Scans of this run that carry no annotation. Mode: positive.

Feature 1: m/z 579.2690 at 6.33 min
#质荷比	相对强度
576.800	26.6
487.728	25.4
457.303	27.8
437.188	26.0
424.823	26.6
420.320	32.0
411.835	26.6
410.192	24.3
407.259	29.0
354.260	61.5
353.266	100.0
351.241	23.7
348.054	30.8
341.049	27.8
333.279	26.0
332.197	27.8
325.279	23.7
303.195	24.3
299.068	30.2
289.153	47.3
281.099	30.8
279.164	23.1
249.001	26.6
203.089	23.1
195.097	31.4
115.035	29.6
104.105	24.3
101.063	28.4

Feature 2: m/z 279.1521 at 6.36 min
#质荷比	相对强度
275.167	29.4
266.991	29.4
259.134	30.1
247.064	31.5
235.184	30.8
224.128	61.5
220.010	31.5
219.178	51.8
214.915	25.9
211.047	29.4
200.928	28.7
184.021	27.3
174.903	41.3
163.110	31.5
152.031	26.6
149.084	30.1
149.024	100.0
148.118	29.4
133.970	30.8
133.064	35.0
133.011	27.3
131.083	36.4
130.010	37.1
123.120	26.6
117.959	28.7
117.051	30.1
112.991	36.4
101.011	37.1

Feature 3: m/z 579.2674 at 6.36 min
#质荷比	相对强度
576.374	21.8
573.124	21.2
536.767	21.8
511.282	28.0
495.845	25.9
483.723	27.0
435.188	22.8
423.107	21.8
387.062	37.8
380.868	21.8
371.265	24.4
353.263	100.0
345.196	20.7
341.044	21.8
332.186	21.8
309.269	23.8
301.178	23.8
290.148	21.8
289.162	24.9
279.190	26.4
254.201	20.7
238.080	32.1
232.973	20.7
226.946	20.7
211.092	24.9
169.041	20.7
161.126	22.8
135.018	23.3

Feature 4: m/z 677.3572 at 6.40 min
#质荷比	相对强度
615.358	27.3
562.334	39.3
515.323	30.7
495.304	28.0
478.161	30.0
437.183	28.7
432.141	29.3
421.217	34.7
416.679	32.0
405.240	28.7
396.176	31.3
366.128	28.0
347.166	28.7
339.292	48.7
300.128	30.7
277.112	29.3
263.237	100.0
255.064	30.0
245.249	30.7
245.226	49.3
191.183	29.3
181.157	29.3
178.070	32.0
133.089	32.7
111.021	30.0
109.101	30.7
97.026	28.0
88.013	27.3

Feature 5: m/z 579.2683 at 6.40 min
#质荷比	相对强度
577.367	20.8
530.348	21.3
506.301	30.5
495.286	23.4
467.351	24.4
454.824	25.9
406.266	20.8
390.071	26.9
373.223	22.8
369.147	26.4
354.268	63.4
353.264	100.0
353.058	22.8
350.151	22.8
342.037	21.3
314.058	21.3
301.135	22.8
277.142	20.8
267.124	26.4
263.232	21.8
233.998	21.8
232.997	21.3
179.119	22.3
150.077	22.8
149.019	21.3
138.060	25.4
116.113	31.0
109.067	25.4

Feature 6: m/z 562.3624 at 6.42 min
#质荷比	相对强度
529.085	28.3
507.254	66.9
493.000	28.3
452.824	36.6
444.938	33.8
420.794	33.1
413.966	33.1
377.149	28.3
341.182	29.7
309.161	29.7
302.115	45.5
284.151	42.1
279.114	32.4
265.105	28.3
261.086	32.4
259.250	29.7
245.911	28.3
244.944	28.3
243.175	32.4
240.235	28.3
231.142	33.1
228.060	29.0
175.143	29.0
175.077	37.3
132.106	57.9
105.108	37.9
104.107	100.0
98.983	27.6

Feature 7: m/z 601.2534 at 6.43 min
#质荷比	相对强度
601.260	100.0
599.249	12.3
585.249	12.9
578.905	16.6
518.925	12.6
491.423	16.6
473.170	14.1
421.999	12.3
417.245	12.3
377.267	20.3
345.201	12.3
345.027	11.7
333.239	12.3
323.163	20.3
305.167	13.2
293.906	13.5
288.990	11.7
265.170	12.0
233.086	11.7
212.152	12.0
211.147	13.8
209.012	12.0
179.140	13.5
165.097	13.2
164.101	16.9
162.986	12.0
153.094	12.6
143.089	15.0

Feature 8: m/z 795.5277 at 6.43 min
#质荷比	相对强度
763.534	65.4
745.982	55.8
703.700	63.5
698.262	65.4
665.279	53.8
601.242	65.4
595.074	78.8
586.829	80.8
566.284	65.4
504.767	65.4
500.310	67.3
459.280	69.2
441.172	65.4
438.196	53.8
432.229	80.8
392.970	63.5
376.257	65.4
368.964	88.5
337.219	51.9
335.215	53.8
335.146	71.2
323.150	51.9
281.136	86.5
274.890	73.1
264.927	78.8
255.119	84.6
184.065	75.0
161.051	100.0

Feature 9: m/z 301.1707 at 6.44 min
#质荷比	相对强度
283.109	36.8
279.087	43.1
264.804	28.5
261.082	100.0
260.990	30.6
250.080	31.9
249.075	31.9
246.999	32.6
244.039	32.6
235.072	33.3
225.145	30.6
225.088	38.2
223.981	28.5
223.877	41.0
215.122	34.7
202.874	30.6
197.023	28.5
192.885	36.1
175.014	35.4
165.123	36.8
164.987	41.7
151.010	33.3
145.115	29.2
127.024	28.5
107.050	60.4
104.109	29.2
103.011	31.9
95.089	28.5

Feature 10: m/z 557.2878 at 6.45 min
#质荷比	相对强度
555.354	25.8
537.133	28.2
511.403	25.8
509.124	26.4
499.260	33.1
432.171	34.4
375.294	45.4
373.682	32.5
339.100	29.4
328.104	27.0
314.280	55.2
313.273	100.0
294.172	29.4
289.158	39.9
277.168	26.4
267.125	36.8
261.102	28.2
257.243	48.5
251.991	30.1
251.123	29.4
239.236	74.9
233.098	40.5
221.227	26.4
135.116	25.1
117.094	25.8
111.124	27.0
109.102	27.0
103.076	30.1

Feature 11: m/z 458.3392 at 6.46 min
#质荷比	相对强度
446.283	27.5
399.329	35.0
379.790	26.9
353.179	29.4
346.217	36.3
344.115	35.6
342.259	84.4
338.108	25.6
337.117	31.2
323.158	38.7
317.144	25.6
300.840	25.6
286.242	28.1
286.202	100.0
271.155	28.1
261.118	30.0
237.081	28.8
236.147	28.8
231.930	31.9
230.143	45.6
225.049	30.0
175.038	26.2
174.104	28.8
172.134	26.2
158.082	31.2
122.094	27.5
116.073	35.6
114.051	27.5

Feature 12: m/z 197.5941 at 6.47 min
#质荷比	相对强度
195.967	27.1
186.084	32.5
177.086	52.4
174.976	28.3
172.984	26.5
172.051	31.9
168.077	29.5
165.086	63.9
163.088	27.1
159.076	39.2
156.960	26.5
156.160	27.1
156.078	50.6
150.067	47.0
149.081	31.3
148.064	59.6
147.075	100.0
146.109	24.1
139.060	25.3
138.068	78.3
137.094	32.5
137.059	28.3
136.070	27.1
130.053	24.1
129.064	84.3
125.002	26.5
121.097	27.1
96.998	25.3

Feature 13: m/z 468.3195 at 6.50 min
#质荷比	相对强度
468.314	26.3
438.245	19.0
382.451	23.9
382.262	49.3
381.259	100.0
381.175	19.5
375.114	21.9
374.247	24.4
373.220	24.9
358.148	18.5
331.145	22.9
323.161	21.5
321.167	19.5
301.008	24.9
288.154	26.3
279.187	19.0
279.157	30.2
241.062	22.4
235.135	21.0
211.204	20.0
211.051	24.9
174.151	23.4
156.020	26.8
155.144	26.8
155.077	26.3
137.096	19.5
109.027	20.5
104.111	21.9

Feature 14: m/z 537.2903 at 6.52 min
#质荷比	相对强度
535.299	100.0
509.276	56.8
497.300	60.8
454.846	63.5
427.220	62.2
425.272	56.8
413.245	63.5
368.158	56.8
366.140	59.5
330.147	82.5
326.936	63.5
325.214	63.5
310.135	58.1
308.189	59.5
287.229	56.8
286.211	56.8
278.144	63.5
269.149	70.3
242.279	56.8
240.029	64.9
237.105	60.8
214.136	72.9
203.138	72.9
197.129	66.2
195.114	59.5
157.124	63.5
143.101	64.9
127.049	56.8

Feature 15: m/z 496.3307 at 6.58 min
#质荷比	相对强度
493.311	17.6
478.331	16.9
438.363	15.2
420.941	15.9
375.161	14.9
372.817	17.2
366.244	15.9
355.389	15.6
292.063	16.2
279.088	17.9
264.089	20.5
258.113	37.1
257.244	14.6
250.074	17.2
242.283	15.9
236.149	77.1
235.129	15.6
227.090	14.6
206.073	17.2
204.038	15.2
185.076	28.8
184.073	100.0
163.070	14.9
137.057	18.5
125.009	15.9
104.107	29.8
104.009	15.9
98.983	15.2

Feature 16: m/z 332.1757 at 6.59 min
#质荷比	相对强度
300.971	30.7
296.329	49.1
294.914	36.0
289.159	32.4
274.036	35.1
270.051	34.2
257.068	29.8
241.267	30.7
234.096	31.6
208.923	33.3
197.115	30.7
194.119	64.9
177.029	84.2
176.105	81.6
167.107	34.2
158.091	29.8
149.095	100.0
148.109	33.3
139.108	42.1
136.936	47.4
135.118	52.6
134.095	34.2
129.070	36.0
123.114	30.7
121.104	70.2
111.044	36.0
105.072	47.4
91.055	44.7

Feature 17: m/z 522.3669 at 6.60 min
#质荷比	相对强度
520.358	20.6
504.372	21.2
481.244	17.7
400.029	14.1
383.215	15.3
378.120	18.8
377.226	14.4
376.125	14.4
350.871	12.9
332.223	13.2
286.303	13.2
279.197	12.9
274.930	12.9
265.238	14.1
265.141	13.8
261.105	14.4
259.157	16.2
254.144	15.0
253.142	12.9
242.284	16.5
236.150	100.0
185.077	15.3
184.073	43.5
162.111	13.2
145.106	13.5
144.103	14.7
141.148	13.5
111.074	12.9

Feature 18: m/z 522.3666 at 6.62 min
#质荷比	相对强度
504.370	40.0
429.102	13.4
423.251	13.1
406.364	14.0
406.199	13.7
398.959	13.4
367.433	13.7
347.148	13.7
346.018	15.5
323.884	13.1
308.783	14.9
277.142	12.2
240.186	13.4
239.782	13.1
237.148	13.1
236.149	100.0
234.144	12.5
227.132	14.0
218.154	12.8
206.082	12.2
185.152	14.3
184.073	52.8
165.092	12.2
154.127	14.6
147.115	14.3
135.118	14.0
123.045	13.1
107.087	13.7

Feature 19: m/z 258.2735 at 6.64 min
#质荷比	相对强度
256.207	100.0
253.951	15.2
228.174	12.4
226.158	9.6
218.940	14.0
213.052	10.2
198.929	10.6
189.092	14.3
185.118	13.0
184.113	35.4
175.111	10.9
173.919	9.6
173.113	15.2
172.110	42.8
171.102	62.4
168.085	12.7
162.989	16.1
156.073	10.9
155.080	17.1
153.027	12.7
151.951	11.8
146.098	13.4
143.087	12.4
136.928	14.0
126.854	15.5
118.919	12.1
110.065	12.4
73.912	11.8

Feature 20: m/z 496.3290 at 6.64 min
#质荷比	相对强度
493.308	10.0
480.368	14.5
478.336	7.8
468.239	8.8
439.271	8.2
436.514	10.0
435.226	8.4
407.274	25.0
392.185	13.1
385.189	8.2
310.380	11.7
285.004	8.0
281.133	10.4
279.054	9.0
255.129	9.0
242.280	17.6
239.237	8.8
236.148	56.1
218.154	8.2
184.074	100.0
163.014	11.5
154.115	9.6
127.007	7.6
124.994	10.4
111.116	9.0
106.936	10.7
104.106	26.0
95.087	9.0

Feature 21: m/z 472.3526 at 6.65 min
#质荷比	相对强度
466.186	28.6
427.895	25.0
424.218	19.9
411.774	27.5
410.378	20.4
405.161	21.4
367.189	20.9
366.152	19.4
339.258	21.4
325.114	23.0
314.896	21.4
313.284	23.0
299.264	42.4
291.023	19.9
290.155	21.4
277.308	29.1
245.752	19.4
243.122	20.4
237.139	21.4
236.149	100.0
223.121	20.9
219.205	24.5
218.140	20.4
214.918	23.0
205.117	20.4
188.097	21.9
119.079	21.9
111.044	19.9

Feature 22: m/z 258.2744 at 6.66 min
#质荷比	相对强度
256.209	100.0
237.021	28.4
235.933	26.9
234.958	27.6
216.930	31.3
214.169	31.3
213.150	29.1
212.149	29.1
211.072	41.0
199.919	28.4
199.082	26.9
198.919	27.6
198.128	29.1
185.117	29.1
184.117	38.1
181.053	31.3
174.135	30.6
172.111	29.1
158.094	40.3
156.081	35.8
154.068	28.4
150.943	29.1
141.091	29.1
136.936	38.8
127.040	29.9
117.072	28.4
113.059	32.8
101.949	26.9

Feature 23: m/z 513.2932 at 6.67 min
#质荷比	相对强度
513.299	100.0
489.295	19.9
479.229	16.5
463.003	24.2
426.406	17.4
399.746	15.7
389.832	20.8
380.240	15.7
336.919	18.6
334.811	18.2
313.266	17.4
292.172	15.7
291.142	20.3
281.156	18.2
273.101	22.9
263.171	19.1
263.132	17.4
255.157	16.1
250.064	15.3
249.190	16.1
234.138	17.8
213.020	19.5
205.086	25.0
183.064	16.5
169.072	19.9
159.041	17.8
140.961	17.8
109.063	18.2

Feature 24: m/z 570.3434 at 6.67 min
#质荷比	相对强度
565.256	27.1
552.351	27.1
522.072	31.5
497.358	28.4
487.324	27.1
464.872	25.3
410.874	30.2
409.205	25.3
390.325	28.4
375.280	25.9
362.857	27.8
325.183	26.5
306.212	30.9
301.209	34.6
279.157	24.7
275.201	33.3
258.103	32.7
240.103	27.1
239.240	27.1
239.126	36.4
198.986	27.1
193.159	35.2
184.077	100.0
173.024	24.7
124.998	29.0
119.084	25.3
113.059	32.1
104.106	27.8

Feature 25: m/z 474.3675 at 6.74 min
#质荷比	相对强度
456.367	10.3
421.295	8.0
414.257	7.8
412.383	9.7
369.137	8.2
368.016	10.1
351.149	9.3
347.177	9.5
313.276	7.6
311.155	10.5
299.887	8.9
297.050	9.1
293.179	10.1
291.304	8.0
287.212	9.5
281.085	7.6
277.059	11.1
258.279	10.3
237.152	16.7
236.149	100.0
211.216	8.0
200.131	9.9
162.112	7.8
145.850	9.1
130.075	8.4
121.105	9.7
104.104	8.9
97.024	9.1

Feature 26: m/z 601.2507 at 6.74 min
#质荷比	相对强度
601.256	100.0
587.314	10.1
576.105	9.8
558.818	11.5
555.276	10.8
546.722	14.5
540.985	15.2
520.353	9.8
515.320	9.6
511.068	11.1
509.234	9.6
467.449	10.8
458.754	11.5
425.259	9.6
423.221	9.6
402.967	12.0
392.283	13.0
365.135	10.1
364.260	10.3
339.282	10.6
335.203	9.8
293.046	10.3
286.305	20.6
285.007	10.3
258.276	9.6
195.038	10.1
183.139	11.1
125.138	12.0

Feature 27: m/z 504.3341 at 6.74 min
#质荷比	相对强度
502.294	21.8
455.214	23.4
451.210	20.2
446.270	66.5
445.268	100.0
427.848	26.1
403.999	24.5
380.002	20.7
376.371	29.2
371.242	22.3
340.049	20.2
294.151	22.9
286.925	21.3
286.228	25.0
286.022	19.7
277.134	22.3
270.129	20.2
237.150	22.3
212.839	20.2
212.099	31.9
208.009	23.9
195.002	39.9
184.018	20.2
168.081	23.4
164.992	22.3
153.106	30.3
147.001	22.3
104.108	27.7

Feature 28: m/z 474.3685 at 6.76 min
#质荷比	相对强度
474.372	23.5
472.298	6.9
459.116	6.9
457.356	6.6
456.366	14.4
423.167	6.7
414.844	7.0
405.157	9.6
387.155	12.9
372.227	6.9
360.902	7.8
359.259	6.1
357.157	6.3
342.697	7.9
331.177	6.0
322.205	5.8
313.275	6.7
290.151	6.3
277.145	7.3
244.788	8.4
237.150	9.6
236.149	100.0
219.107	6.3
200.133	5.8
188.916	6.1
165.163	6.3
130.055	7.2
113.003	7.5

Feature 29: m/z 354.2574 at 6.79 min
#质荷比	相对强度
352.337	16.7
312.277	27.9
312.251	23.3
300.250	15.8
263.235	15.8
232.970	21.3
223.139	17.9
206.118	16.7
201.127	20.0
200.130	74.6
196.138	17.9
195.133	17.9
195.055	17.1
185.079	22.1
183.103	21.7
182.117	100.0
178.121	19.6
175.973	17.1
167.070	17.9
165.091	48.3
155.127	17.5
147.040	17.9
138.102	19.2
137.098	19.6
118.091	16.2
113.006	16.2
109.099	35.0
91.051	15.8

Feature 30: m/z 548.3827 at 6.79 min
#质荷比	相对强度
546.376	11.1
530.375	28.7
494.291	9.7
486.276	10.9
463.209	8.4
459.289	11.8
457.316	8.8
389.297	9.5
361.278	8.4
350.885	11.1
349.206	8.4
349.154	9.1
331.979	13.8
309.967	10.0
304.132	10.0
293.166	8.4
286.154	8.8
282.141	9.3
279.146	9.3
277.106	9.3
258.087	9.1
237.154	10.0
236.148	100.0
218.160	9.3
214.110	9.5
165.092	8.6
155.088	10.0
153.128	8.4

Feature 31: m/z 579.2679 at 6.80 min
#质荷比	相对强度
577.355	5.8
562.296	5.8
396.280	5.3
389.282	8.2
383.211	5.1
369.970	5.8
369.197	5.1
363.217	5.9
355.271	8.5
355.194	5.1
354.270	31.8
353.266	100.0
350.863	5.9
346.289	5.8
314.268	6.5
305.017	5.7
268.950	5.4
265.253	5.2
249.114	5.1
249.003	19.1
232.989	5.2
210.904	5.3
210.829	9.6
179.108	5.7
176.984	5.0
164.083	5.0
127.036	5.0
115.036	5.8

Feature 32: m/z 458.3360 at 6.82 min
#质荷比	相对强度
443.260	11.6
434.802	8.5
360.004	8.3
355.239	9.3
347.230	11.4
344.267	10.8
343.266	31.7
342.263	100.0
341.130	9.8
287.200	21.1
287.128	8.3
286.201	61.6
236.156	8.1
230.137	58.1
230.105	11.0
228.201	9.4
222.088	8.3
221.187	8.5
213.070	8.5
193.048	8.5
184.127	10.6
175.030	8.9
165.097	9.6
158.116	8.9
137.131	9.6
132.065	10.8
116.070	10.2
102.056	9.4

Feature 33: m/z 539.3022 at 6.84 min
#质荷比	相对强度
537.344	100.0
537.099	28.2
469.203	24.9
450.180	25.4
442.510	31.5
419.345	22.7
416.768	23.8
405.272	24.3
398.867	23.2
371.158	23.2
368.860	28.7
359.185	23.2
356.883	28.2
336.813	22.7
299.181	28.7
295.149	36.5
294.176	63.5
293.172	59.7
290.144	23.8
282.188	24.3
278.197	24.3
275.144	24.9
209.084	32.1
204.180	22.7
163.154	24.3
151.144	27.1
132.995	22.7
109.104	22.7

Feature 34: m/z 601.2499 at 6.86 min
#质荷比	相对强度
599.262	51.1
562.258	58.3
561.528	59.4
516.370	53.1
473.265	51.1
470.226	46.9
466.788	45.8
419.287	49.0
392.256	45.8
361.247	52.1
343.033	56.3
334.923	50.0
333.188	43.8
319.223	52.1
312.037	46.9
300.967	57.3
299.071	58.3
279.117	49.0
273.052	50.0
262.132	44.8
253.129	44.8
237.129	44.8
221.149	79.1
203.152	100.0
199.138	45.8
163.116	47.9
153.089	52.1
134.014	44.8

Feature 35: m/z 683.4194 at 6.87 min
#质荷比	相对强度
679.450	67.8
663.472	59.7
635.268	74.2
601.266	77.4
592.362	72.6
584.791	66.1
552.490	82.3
549.244	59.7
500.786	64.5
468.919	74.2
457.209	61.3
454.791	66.1
453.247	95.1
390.264	69.3
371.158	61.3
363.126	71.0
342.031	61.3
337.186	100.0
335.226	66.1
330.925	87.1
286.316	62.9
261.137	61.3
259.102	71.0
227.139	66.1
223.097	62.9
188.102	71.0
132.995	91.9
130.062	80.6

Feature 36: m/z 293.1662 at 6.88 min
#质荷比	相对强度
278.991	26.0
235.108	26.0
230.114	32.9
222.138	39.7
215.893	29.4
204.880	33.6
195.047	30.8
191.103	26.7
182.044	100.0
181.053	40.4
177.132	29.4
172.090	29.4
162.951	35.6
155.033	27.4
154.053	30.8
149.132	28.8
149.062	26.7
143.079	30.1
135.118	25.3
135.062	34.3
131.081	25.3
129.079	34.3
120.056	29.4
119.084	29.4
112.991	28.1
111.030	29.4
105.074	30.8
98.988	26.0

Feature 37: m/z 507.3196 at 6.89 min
#质荷比	相对强度
507.327	100.0
505.334	9.7
505.169	7.9
491.255	7.9
446.283	10.9
445.256	13.6
409.237	7.4
358.054	10.2
353.025	8.8
349.299	7.9
337.262	8.8
315.224	7.4
311.050	10.9
305.215	7.7
296.166	9.2
289.179	10.2
280.226	9.3
251.041	8.1
239.249	9.5
235.120	8.3
195.002	19.8
193.086	8.6
168.092	7.7
124.054	8.3
123.039	7.2
104.116	9.2
70.030	9.7
49.069	9.3

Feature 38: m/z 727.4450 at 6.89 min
#质荷比	相对强度
725.359	54.0
691.865	46.0
686.722	51.4
668.295	56.8
635.253	47.3
611.268	50.0
579.259	50.0
529.749	62.2
511.254	48.6
508.113	50.0
473.308	47.3
457.277	48.6
456.950	55.4
453.251	50.0
444.086	59.5
410.373	58.1
406.299	47.3
377.253	51.4
367.139	50.0
349.180	62.2
333.213	48.6
293.176	100.0
289.216	47.3
286.306	50.0
283.175	46.0
237.105	48.6
235.135	58.1
221.142	44.6

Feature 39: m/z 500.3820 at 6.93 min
#质荷比	相对强度
482.382	12.1
459.250	11.3
454.201	11.5
449.184	13.2
433.235	11.8
417.785	13.8
410.303	16.1
399.082	13.5
390.854	11.3
379.254	13.2
369.125	12.7
359.136	14.4
339.287	12.7
315.168	14.1
271.135	13.8
238.160	13.5
237.149	21.1
236.151	100.0
197.118	22.5
183.097	13.0
165.094	16.6
147.078	11.3
144.106	11.0
121.099	13.5
117.087	11.5
104.103	12.1
84.910	12.7
77.110	14.6

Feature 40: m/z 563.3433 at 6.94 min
#质荷比	相对强度
458.807	11.8
442.280	10.5
409.209	10.0
385.271	10.0
353.141	10.0
339.288	18.1
336.192	10.8
336.141	12.0
317.160	14.0
315.197	16.2
311.138	11.3
299.161	13.5
296.176	11.5
294.171	16.9
293.174	100.0
291.112	11.0
273.142	23.8
271.313	17.4
271.131	18.1
270.311	17.2
265.138	12.5
263.171	10.8
183.062	9.8
181.047	11.8
158.071	11.0
144.074	13.5
139.124	12.3
104.111	11.0

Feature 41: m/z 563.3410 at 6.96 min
#质荷比	相对强度
561.381	13.0
501.342	9.5
483.018	9.2
475.380	10.4
433.193	9.2
415.270	11.1
412.096	9.5
401.171	9.2
371.257	10.4
371.160	10.0
330.096	12.6
309.192	9.5
302.052	9.2
295.895	10.4
295.182	10.9
295.115	10.7
294.175	22.3
293.170	100.0
290.147	11.1
286.319	13.3
276.125	10.4
273.150	12.6
272.135	11.1
271.324	16.6
270.312	54.2
235.104	11.4
166.995	9.0
149.811	11.8

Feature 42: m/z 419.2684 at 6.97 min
#质荷比	相对强度
417.257	42.8
393.226	41.9
375.230	64.7
371.223	40.0
357.151	40.0
355.100	54.3
354.893	46.6
353.163	43.8
346.188	40.0
331.222	40.9
331.149	46.6
320.882	40.0
319.226	44.7
316.235	40.0
302.887	40.0
293.134	100.0
259.913	42.8
221.062	47.6
193.084	43.8
189.867	44.7
179.071	39.1
177.121	47.6
163.146	42.8
158.971	44.7
147.117	60.9
143.089	43.8
101.055	48.6
99.042	39.1

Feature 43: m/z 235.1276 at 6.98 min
#质荷比	相对强度
233.186	54.9
220.175	40.6
217.157	46.1
208.926	36.3
197.056	47.2
195.108	39.6
175.897	36.3
175.122	49.4
172.955	59.3
165.023	45.0
161.095	100.0
159.076	45.0
158.991	57.1
148.072	48.3
146.972	43.9
144.067	72.5
144.002	33.0
143.084	33.0
140.916	37.4
137.012	36.3
136.928	40.6
133.098	61.5
124.954	36.3
122.071	41.7
121.042	49.4
120.091	39.6
107.085	50.5
107.049	89.0

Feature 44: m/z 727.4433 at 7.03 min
#质荷比	相对强度
697.321	58.6
671.304	50.6
667.344	56.0
645.417	65.3
634.697	53.3
634.506	50.6
598.176	50.6
586.241	50.6
585.764	53.3
580.626	60.0
553.282	65.3
547.715	62.7
491.326	56.0
481.253	52.0
456.168	61.3
454.320	57.3
435.313	54.7
419.180	100.0
415.271	58.6
403.288	48.0
389.254	53.3
378.313	49.3
335.212	54.7
333.199	54.7
309.981	56.0
293.132	50.6
288.310	48.0
222.153	60.0

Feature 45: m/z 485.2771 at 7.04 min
#质荷比	相对强度
482.818	39.3
447.300	56.1
431.819	41.1
419.146	46.7
399.237	40.2
381.390	40.2
368.884	38.3
357.862	42.1
337.043	50.5
320.212	41.1
314.280	50.5
313.272	100.0
272.296	52.3
270.314	42.1
269.175	42.1
262.023	36.5
251.044	46.7
239.086	40.2
237.111	42.1
231.178	46.7
225.076	40.2
173.047	37.4
157.132	61.7
140.152	51.4
135.079	36.5
133.069	40.2
123.076	53.3
121.066	84.1

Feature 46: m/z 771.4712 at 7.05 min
#质荷比	相对强度
709.161	100.0
628.734	66.6
609.243	80.0
588.866	61.6
570.061	73.3
553.938	80.0
499.154	60.0
471.812	65.0
421.304	63.3
417.261	68.3
409.161	75.0
408.280	73.3
405.301	60.0
399.265	65.0
387.223	89.9
377.246	91.6
375.304	70.0
373.144	68.3
366.209	70.0
318.243	66.6
294.248	98.3
288.124	66.6
237.160	78.3
219.111	81.6
184.073	71.6
135.055	61.6
111.116	61.6
104.107	73.3

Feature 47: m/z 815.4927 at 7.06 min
#质荷比	相对强度
792.968	62.3
758.056	67.9
729.091	60.4
674.728	84.9
657.289	64.2
638.730	67.9
634.211	66.0
626.186	64.2
593.590	86.8
572.654	79.2
505.314	67.9
487.764	100.0
480.839	67.9
472.357	75.5
451.267	67.9
419.244	64.2
419.184	83.0
394.072	83.0
373.221	83.0
353.209	77.4
341.200	86.8
319.230	60.4
271.122	71.7
265.187	67.9
249.178	64.2
217.162	81.1
185.114	92.5
145.079	64.2

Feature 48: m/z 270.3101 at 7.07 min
#质荷比	相对强度
270.307	60.8
248.941	50.6
223.103	54.4
196.107	53.1
195.893	59.5
191.946	55.7
189.020	56.9
185.084	56.9
183.188	49.4
180.948	56.9
178.034	53.1
168.012	55.7
165.084	63.3
163.052	81.0
159.116	100.0
158.099	54.4
157.012	50.6
131.003	51.9
128.061	62.0
123.076	51.9
122.100	56.9
117.027	54.4
107.091	62.0
105.071	53.1
99.041	97.5
98.980	49.4
95.085	58.2
87.017	55.7

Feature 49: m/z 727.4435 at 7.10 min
#质荷比	相对强度
725.529	56.4
725.390	47.4
711.248	60.3
680.622	47.4
670.137	53.8
667.270	100.0
643.258	47.4
601.216	48.7
468.259	56.4
451.291	53.8
449.299	48.7
448.239	51.3
446.185	62.8
443.146	46.2
419.450	48.7
419.185	56.4
416.135	46.2
399.224	55.1
333.257	56.4
322.892	47.4
302.132	50.0
301.137	57.7
270.322	51.3
258.001	55.1
180.105	85.9
159.084	73.1
133.089	47.4
102.017	59.0

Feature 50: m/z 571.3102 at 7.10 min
#质荷比	相对强度
569.323	6.8
513.330	6.8
494.826	7.0
486.320	10.4
485.317	14.4
481.807	6.5
470.337	6.4
319.229	7.6
319.159	6.4
303.146	8.9
302.142	22.4
301.141	100.0
297.239	7.8
295.181	7.8
295.141	8.3
294.176	23.3
293.171	60.2
291.226	14.7
291.192	12.7
286.302	6.7
279.158	15.3
270.316	6.4
252.316	6.5
224.088	7.3
205.088	9.6
164.925	6.2
127.080	7.1
123.122	7.0

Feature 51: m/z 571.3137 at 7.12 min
#质荷比	相对强度
537.100	6.0
485.320	14.9
426.073	7.1
415.040	6.7
408.827	5.7
342.164	6.8
323.143	6.9
317.114	8.1
317.079	5.9
303.181	8.4
303.149	5.9
302.147	24.4
301.185	14.9
301.141	100.0
294.176	13.6
293.172	62.0
291.264	5.7
291.163	5.9
285.343	6.3
271.308	6.0
246.080	5.7
241.004	5.9
214.915	6.1
209.119	5.7
137.092	6.7
115.072	5.9
104.113	6.1
95.083	5.9

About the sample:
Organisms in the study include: Acropora, Porites
Acquired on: maXis
Study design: Coral holobionts on remote reef islands were sampled along transects across the interface with competing algae or other corals. Samples A to E run from coral, through the interaction zone, into the competitor. The study tests how self versus non-self interactions change the coral metabolome.
Sample: transect sample: E; extract: 70% methanol; setting: Flint island; method: maXis qTOF positive mode; material: coral or algae tissue disc
Title: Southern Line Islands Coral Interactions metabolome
